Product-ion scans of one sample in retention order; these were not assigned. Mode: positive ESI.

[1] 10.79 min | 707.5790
99.0783 22
117.0900 19
175.1338 21
244.1690 19
267.1734 18
325.2254 17
365.1368 80
438.2919 22
447.2841 20
496.3293 25
505.3373 20
563.3767 17
621.4228 22
679.4677 24
704.4969 32
704.8275 34
705.1711 54
705.4342 20
705.4734 39
705.8026 22
706.0515 19
707.5853 100

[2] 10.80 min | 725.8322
81.0291 3
87.0420 6
99.0795 2
117.0926 3
175.1321 3
267.1741 3
302.2085 2
325.2253 4
344.9072 4
409.2693 3
496.3277 3
621.4237 3
677.4337 3
685.4337 13
686.4417 9
706.1510 4
706.4822 7
723.1702 12
723.5087 11
723.8405 9
724.1755 12
725.8335 100

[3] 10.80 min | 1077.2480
81.0279 2
87.0422 3
99.0795 4
175.1335 3
738.5051 2
795.5530 2
853.5924 2
911.6384 2
1047.7292 7
1048.2345 5
1048.7505 4
1052.7074 2
1073.2407 5
1073.7458 12
1074.2615 19
1074.7664 16
1075.1055 2
1075.1681 2
1075.2831 8
1075.4614 2
1075.7316 62
1077.2498 100

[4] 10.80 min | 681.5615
175.1311 3
306.1990 3
337.1057 51
338.1112 11
339.1056 4
351.2313 3
365.0866 7
365.1362 79
366.1390 28
367.1456 5
437.2920 3
438.2719 3
440.2041 3
442.8091 3
495.2690 3
663.4460 7
677.4039 3
678.4101 19
679.4613 7
679.5020 4
679.5514 5
681.5669 100

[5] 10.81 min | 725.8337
87.0421 4
99.0788 5
117.0908 3
175.1315 2
186.1231 2
244.1682 3
247.8333 2
273.1869 3
438.2926 2
447.2979 3
496.3321 3
505.3340 3
679.4601 4
685.4355 12
686.4382 6
706.4802 3
722.5140 3
723.1597 4
723.5024 5
723.8380 10
724.1804 8
725.8330 100

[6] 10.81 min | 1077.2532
87.0424 4
175.1343 3
203.1217 2
563.3717 2
679.4608 2
737.4938 2
795.5557 2
853.5914 2
854.5948 2
911.6354 2
1047.7239 3
1048.7441 2
1052.7411 4
1069.4133 2
1073.2565 6
1073.6727 2
1073.7461 9
1074.2600 11
1074.7644 14
1075.2800 9
1075.7240 45
1077.2493 100

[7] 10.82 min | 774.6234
321.2085 5
476.1732 5
579.4747 7
606.3838 5
607.4902 6
616.5916 6
703.6136 6
706.1507 10
706.6367 100
707.4947 5
707.6261 25
708.6124 8
725.1841 5
725.8458 14
728.6315 7
764.8574 6
770.6167 35
771.4492 9
771.5181 10
771.6287 30
772.6174 10
772.9985 5

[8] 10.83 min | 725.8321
87.0431 4
99.0795 3
117.0894 3
186.1218 2
215.1456 2
247.8303 2
267.1754 2
305.8705 2
325.2211 2
363.9154 2
383.2602 2
467.3075 3
496.3320 3
563.3770 3
621.4177 3
685.4387 9
686.4377 3
723.1630 2
723.5132 5
723.8475 9
724.1816 10
725.8340 100

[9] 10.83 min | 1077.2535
87.0423 6
175.1329 2
313.1951 2
389.2430 2
447.2923 2
563.3777 3
737.5131 4
796.5596 2
853.5698 2
912.6328 2
1047.7415 2
1048.2275 2
1052.7238 2
1053.2368 3
1073.2452 5
1073.7560 7
1074.2806 9
1074.7832 10
1075.2839 10
1075.5288 2
1075.7273 33
1077.2515 100

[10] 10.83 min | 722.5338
117.0895 55
175.1327 58
233.1754 36
283.2648 41
286.8531 35
305.8773 25
325.2204 47
389.2500 30
447.2910 37
467.3022 32
496.3321 32
505.3318 29
525.3528 40
554.3830 40
561.3670 36
621.4222 41
679.4607 40
685.4387 100
686.4351 37
718.1669 27
718.5047 29
719.5029 29

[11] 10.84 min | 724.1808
87.0427 38
117.0907 30
175.1274 21
215.1456 27
233.1755 23
273.1863 21
283.2612 27
305.8726 28
363.9170 24
364.2485 31
389.2507 29
438.2906 26
447.2955 27
467.3095 37
496.3339 31
563.3770 29
679.4643 25
685.4344 60
686.4384 38
718.5098 29
721.5063 30
724.1840 100

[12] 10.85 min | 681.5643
81.0319 4
264.2683 2
274.1659 3
282.2803 3
327.0779 4
337.1066 51
338.1125 5
365.1365 68
366.1406 23
439.2024 3
495.2674 3
607.3852 4
648.6546 3
663.4497 6
664.4619 3
666.6335 5
677.8433 3
678.4149 15
678.5197 3
679.4232 6
679.5901 3
681.5665 100

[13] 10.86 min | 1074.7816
99.0800 23
117.0901 14
118.0921 15
157.1185 13
175.1278 12
389.2454 19
447.2942 26
505.3392 16
621.4302 11
679.4655 13
737.4996 15
795.5427 24
796.5358 15
853.5746 18
911.6205 37
969.6738 21
970.6504 16
1027.7145 14
1068.9659 13
1072.2821 15
1073.2509 14
1074.7750 100

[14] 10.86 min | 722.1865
87.0456 41
99.0797 40
117.0893 97
175.1311 49
247.8296 46
267.1735 48
305.8714 84
363.9080 54
380.2515 45
389.2484 67
409.2650 53
438.2878 86
447.2926 97
467.3101 46
467.8092 62
496.3303 68
496.8333 40
505.3338 58
563.3790 40
621.4095 67
679.4535 43
685.4313 100

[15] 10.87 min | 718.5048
81.0290 39
87.0427 31
117.0898 100
175.1335 28
215.1447 41
244.1653 29
247.8318 37
267.1748 29
283.2602 32
380.2500 44
389.2493 39
409.2686 72
438.2929 41
447.2916 59
467.3143 64
496.3294 44
505.3231 27
525.3474 27
525.8559 29
621.4171 30
679.4543 33
715.4689 28

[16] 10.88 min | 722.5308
87.0425 57
99.0794 63
117.0900 81
175.1304 48
186.1249 58
215.1429 41
233.1730 42
247.8293 44
305.8714 64
389.2517 51
409.2680 67
438.2872 49
447.2943 40
467.3140 47
496.3306 51
505.3322 51
525.3518 55
563.3743 42
583.3882 43
621.4155 63
679.4607 100
685.4359 81

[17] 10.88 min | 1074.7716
175.1314 11
186.1204 9
389.2517 8
447.2880 9
505.3423 9
679.4587 14
738.5078 10
777.5681 8
795.5436 14
853.5916 15
854.6039 11
911.6290 11
912.6295 13
969.6641 14
970.6567 8
1028.7305 10
1053.2040 8
1061.8892 7
1071.8149 10
1072.2936 15
1073.0637 9
1074.7716 100

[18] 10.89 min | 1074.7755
99.0783 19
186.1225 16
389.2744 14
505.3477 14
561.3552 13
563.3750 27
621.4201 27
679.4495 19
737.5151 20
795.5369 24
796.5480 14
853.5910 24
854.6099 23
911.6155 15
912.6313 13
1027.7124 13
1028.7264 12
1071.7861 12
1072.3032 23
1072.7889 13
1073.2590 15
1074.7765 100

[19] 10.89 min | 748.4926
117.0861 6
159.1179 5
177.1176 7
215.1484 5
226.9456 5
309.2786 13
348.8878 5
681.1459 5
699.8414 5
725.4955 84
725.7438 5
725.8346 100
726.1696 85
726.4554 11
726.5012 17
726.8451 11
744.8030 8
744.8434 13
745.1808 21
745.3214 7
745.5366 12
746.6571 11

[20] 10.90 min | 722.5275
99.0793 51
117.0907 50
175.1339 53
306.2055 31
325.2218 44
389.2502 57
438.2901 71
438.7897 38
447.2940 45
467.3089 49
467.8103 44
496.8329 33
505.3336 50
525.3522 44
525.8548 30
554.3707 31
554.8719 41
563.3735 40
621.4161 64
679.4570 100
680.4645 43
685.4340 48

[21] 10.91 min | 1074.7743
87.0438 19
117.0886 23
175.1324 21
203.1264 11
215.1689 11
389.2451 13
563.3794 20
621.4164 19
679.4569 31
737.5016 40
795.5536 14
796.5540 12
853.5806 23
911.6306 27
912.6283 10
969.6694 11
970.6837 11
1027.7159 12
1072.3174 14
1072.8015 15
1073.2550 11
1074.7822 100

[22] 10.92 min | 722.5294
99.0800 50
117.0899 100
175.1328 67
186.1245 59
247.8283 61
267.1777 59
305.8713 85
344.9025 51
389.2553 100
409.2648 50
438.2888 63
447.2942 100
467.3115 94
496.3321 67
505.3324 88
525.3521 72
563.3757 77
583.3932 59
621.4150 73
679.4641 88
680.4603 67
685.4364 98

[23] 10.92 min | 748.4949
186.1291 5
309.2785 14
337.1070 7
615.5824 12
679.4597 5
724.8044 6
725.4974 100
725.7181 5
725.8347 99
726.1730 54
726.5074 33
726.8376 16
727.1665 7
744.4951 8
744.8403 26
745.1775 22
745.5079 20
745.6267 5
746.1859 8
746.5272 6
746.5878 6
748.4919 10

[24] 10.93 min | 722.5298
99.0788 61
117.0908 58
186.1236 48
233.1745 53
305.8730 75
325.2182 56
389.2525 69
409.2705 59
438.2878 69
438.7902 56
447.2911 74
467.3113 100
467.8104 46
496.3279 55
505.3372 57
525.3522 90
563.3762 74
612.4145 47
621.4191 71
679.4600 84
680.4655 51
685.4418 58

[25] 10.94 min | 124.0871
83.0598 4
124.0861 100

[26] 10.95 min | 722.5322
99.0786 66
117.0901 74
175.1327 50
186.1247 61
233.1758 56
325.2198 66
389.2525 82
409.2673 54
438.2863 96
447.2907 100
467.3090 80
467.8135 47
496.3282 77
496.8324 63
505.3336 98
525.3517 71
554.3713 58
554.8743 46
563.3751 74
621.4138 77
679.4537 86
718.1740 45

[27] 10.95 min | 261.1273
90.9744 8
158.1930 3
191.8964 4
251.9133 3
261.1288 100

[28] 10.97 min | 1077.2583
87.0413 1
117.0907 1
215.1429 1
313.1988 1
331.2103 1
505.3332 1
621.4087 1
679.4563 2
725.8342 1
737.5067 2
795.5528 2
796.5532 1
853.5810 1
854.5961 1
911.6343 1
969.6653 1
1074.2771 10
1074.6420 1
1074.7731 14
1074.9521 1
1075.2850 8
1077.2542 100

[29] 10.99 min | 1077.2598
99.0804 1
117.0883 2
175.1317 1
389.2511 1
447.2910 1
505.3315 2
563.3762 1
621.4230 1
622.4144 1
679.4572 1
737.5020 2
738.4998 1
795.5364 3
853.5784 2
911.6211 2
1027.7190 2
1074.1503 1
1074.2756 7
1074.7773 10
1075.2808 7
1075.7234 1
1077.2546 100

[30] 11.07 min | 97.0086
88.0040 39
97.0090 100

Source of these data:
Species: Homo sapiens
Mass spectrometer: maXis
This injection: material: feces
Study: Danone fermentation study
Keywords: fecal, fermentation, fermented foods
